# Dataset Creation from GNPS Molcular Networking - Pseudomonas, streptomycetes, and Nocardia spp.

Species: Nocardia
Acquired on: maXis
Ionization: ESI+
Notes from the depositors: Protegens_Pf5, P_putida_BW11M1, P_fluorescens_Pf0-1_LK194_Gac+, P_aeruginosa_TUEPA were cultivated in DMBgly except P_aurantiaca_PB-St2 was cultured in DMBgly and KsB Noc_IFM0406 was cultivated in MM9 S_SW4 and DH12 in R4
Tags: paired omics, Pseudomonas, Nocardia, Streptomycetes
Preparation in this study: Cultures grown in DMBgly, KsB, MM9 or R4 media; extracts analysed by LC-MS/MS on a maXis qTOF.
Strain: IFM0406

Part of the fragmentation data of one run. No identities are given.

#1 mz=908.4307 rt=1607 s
145.098 39 | 414.059 267 | 415.062 53 | 416.058 168 | 442.054 236 | 443.057 49 | 444.053 154 | 449.375 119 | 460.065 830 | 461.068 174 | 462.064 552 | 463.067 109 | 880.437 37 | 908.432 1000

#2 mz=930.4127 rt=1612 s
321.100 11 | 337.242 12 | 355.254 15 | 471.357 27 | 482.046 98 | 483.050 20 | 484.046 60 | 485.048 10 | 627.338 30 | 628.340 8 | 649.318 12 | 799.483 43 | 800.487 17 | 930.414 1000

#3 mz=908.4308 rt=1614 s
414.059 296 | 415.062 59 | 416.058 184 | 442.054 252 | 443.057 50 | 444.053 168 | 449.375 126 | 460.064 913 | 461.068 188 | 462.064 595 | 463.067 113 | 905.403 47 | 906.399 198 | 908.432 1000

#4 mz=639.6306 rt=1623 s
119.034 601 | 127.094 273 | 133.050 642 | 135.030 368 | 149.045 748 | 150.046 103 | 151.025 215 | 167.056 247 | 169.035 102 | 259.246 102 | 311.314 242 | 329.325 1000 | 330.327 260 | 639.630 111

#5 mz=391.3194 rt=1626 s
149.024 1000 | 150.027 81 | 158.965 96 | 184.075 66 | 214.918 83 | 220.936 127 | 227.060 62 | 250.939 135 | 288.922 77 | 313.207 63 | 343.259 130 | 351.184 57 | 375.298 61 | 391.319 931

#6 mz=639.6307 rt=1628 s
119.034 555 | 127.094 245 | 133.050 554 | 135.030 378 | 149.045 725 | 151.025 220 | 167.056 304 | 169.035 145 | 245.230 103 | 259.246 108 | 311.314 189 | 329.325 1000 | 330.328 256 | 639.631 102

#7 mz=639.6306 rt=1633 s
119.035 584 | 127.094 273 | 133.050 618 | 135.030 406 | 149.045 769 | 150.046 108 | 151.025 244 | 167.056 324 | 169.035 145 | 259.246 108 | 311.314 206 | 329.325 1000 | 330.328 280 | 639.631 108

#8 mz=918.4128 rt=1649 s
127.112 13 | 158.965 15 | 226.953 37 | 277.218 11 | 288.923 11 | 459.357 29 | 482.046 106 | 483.049 23 | 484.046 69 | 561.310 11 | 763.463 11 | 915.619 12 | 916.625 13 | 918.414 1000

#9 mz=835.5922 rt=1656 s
226.952 33 | 353.231 29 | 485.362 22 | 505.353 19 | 523.363 33 | 545.347 35 | 561.341 20 | 579.352 54 | 580.355 18 | 647.488 44 | 648.491 20 | 833.578 33 | 833.612 43 | 835.593 1000

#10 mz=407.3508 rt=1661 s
348.328 499 | 349.331 131 | 390.375 1000 | 391.379 353 | 407.351 359

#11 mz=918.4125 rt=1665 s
158.965 24 | 226.952 65 | 277.217 17 | 288.923 21 | 459.356 32 | 460.065 23 | 482.047 119 | 483.050 26 | 484.045 80 | 485.050 18 | 485.362 25 | 915.615 21 | 916.620 25 | 918.414 1000

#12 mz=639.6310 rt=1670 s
119.035 550 | 127.094 242 | 133.050 542 | 135.030 383 | 149.045 769 | 151.025 245 | 167.056 343 | 169.035 172 | 217.199 108 | 245.230 109 | 259.247 113 | 311.314 175 | 329.325 1000 | 330.328 280

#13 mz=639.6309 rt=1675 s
119.035 536 | 127.094 249 | 133.050 543 | 135.030 362 | 149.045 726 | 151.025 230 | 167.056 335 | 169.036 160 | 259.246 119 | 311.314 165 | 329.325 1000 | 330.328 269 | 405.323 106 | 639.631 110

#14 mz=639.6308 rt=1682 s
119.035 537 | 127.094 256 | 133.050 538 | 135.029 348 | 149.045 727 | 151.025 231 | 167.056 318 | 169.035 154 | 245.230 97 | 259.246 105 | 311.314 180 | 329.325 1000 | 330.328 263 | 639.632 98

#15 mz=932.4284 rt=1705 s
436.041 5 | 473.373 21 | 474.376 6 | 482.047 85 | 483.050 18 | 484.046 51 | 485.049 9 | 932.430 1000

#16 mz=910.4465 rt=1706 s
414.059 227 | 415.062 45 | 416.058 145 | 442.054 201 | 443.057 44 | 444.053 140 | 451.391 107 | 452.395 33 | 460.064 706 | 461.068 150 | 462.064 471 | 463.067 94 | 882.453 33 | 910.448 1000

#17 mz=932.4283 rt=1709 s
473.373 19 | 474.376 5 | 482.047 83 | 483.049 17 | 484.046 48 | 485.049 9 | 932.430 1000

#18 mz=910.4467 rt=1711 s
414.059 226 | 415.062 45 | 416.058 145 | 442.054 202 | 443.057 42 | 444.053 141 | 451.391 107 | 452.395 34 | 460.065 715 | 461.068 149 | 462.064 475 | 463.067 94 | 882.453 34 | 910.448 1000

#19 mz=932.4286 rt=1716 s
436.041 5 | 473.374 22 | 474.377 6 | 482.047 95 | 483.050 19 | 484.046 55 | 485.049 11 | 929.638 7 | 930.639 8 | 932.430 1000

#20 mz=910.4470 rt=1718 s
145.098 37 | 414.059 255 | 415.062 50 | 416.058 156 | 442.054 225 | 443.057 45 | 444.054 151 | 451.391 117 | 452.394 35 | 460.065 793 | 461.068 166 | 462.064 522 | 463.067 103 | 910.448 1000

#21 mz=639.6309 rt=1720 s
119.035 547 | 127.094 257 | 133.050 572 | 135.030 370 | 149.045 719 | 151.025 225 | 167.056 309 | 169.035 148 | 259.247 100 | 311.314 192 | 329.325 1000 | 330.328 274 | 540.477 111 | 639.631 105

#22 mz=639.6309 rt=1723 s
119.035 598 | 127.094 273 | 133.050 642 | 135.030 378 | 149.045 757 | 151.025 219 | 167.056 261 | 169.035 115 | 217.199 98 | 259.246 106 | 311.314 221 | 329.325 1000 | 330.328 264 | 639.631 109

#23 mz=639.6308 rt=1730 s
119.035 781 | 127.094 333 | 133.050 877 | 134.051 109 | 135.030 415 | 149.045 759 | 151.025 175 | 167.056 161 | 311.314 398 | 312.317 111 | 329.325 1000 | 330.328 258 | 331.190 303 | 639.631 141

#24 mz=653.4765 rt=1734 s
311.314 8 | 317.210 122 | 318.214 23 | 329.325 26 | 337.275 10 | 339.252 8 | 345.320 7 | 373.236 62 | 374.240 15 | 395.278 6 | 620.414 8 | 650.508 10 | 651.519 68 | 653.477 1000

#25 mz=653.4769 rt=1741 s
311.314 9 | 317.210 184 | 318.213 35 | 321.241 9 | 329.325 31 | 337.275 14 | 339.291 12 | 345.319 8 | 373.236 47 | 374.240 9 | 651.517 17 | 653.477 1000

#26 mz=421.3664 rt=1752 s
153.004 51 | 153.055 31 | 158.965 40 | 171.014 119 | 184.074 38 | 185.030 39 | 220.935 320 | 256.939 43 | 288.923 84 | 300.917 36 | 333.292 22 | 389.355 42 | 419.352 55 | 421.367 1000

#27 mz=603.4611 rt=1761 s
127.037 31 | 209.116 326 | 210.119 31 | 249.147 60 | 319.226 35 | 321.241 57 | 349.236 655 | 350.240 129 | 487.414 40 | 499.414 467 | 500.417 166 | 501.421 29 | 601.482 112 | 603.462 1000

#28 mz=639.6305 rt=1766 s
119.035 565 | 127.094 258 | 133.050 577 | 135.029 381 | 149.045 749 | 150.046 98 | 151.024 241 | 167.056 312 | 169.035 154 | 259.246 107 | 311.314 194 | 329.325 1000 | 330.327 266 | 639.630 114

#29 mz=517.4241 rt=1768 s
184.074 162 | 185.078 7 | 247.168 19 | 365.267 15 | 502.332 8 | 515.410 9 | 517.424 1000

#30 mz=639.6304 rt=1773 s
119.034 536 | 127.094 261 | 133.050 551 | 135.029 365 | 149.045 739 | 151.025 228 | 167.056 311 | 169.035 150 | 259.246 119 | 311.314 188 | 329.325 1000 | 330.327 275 | 405.323 102 | 639.631 104
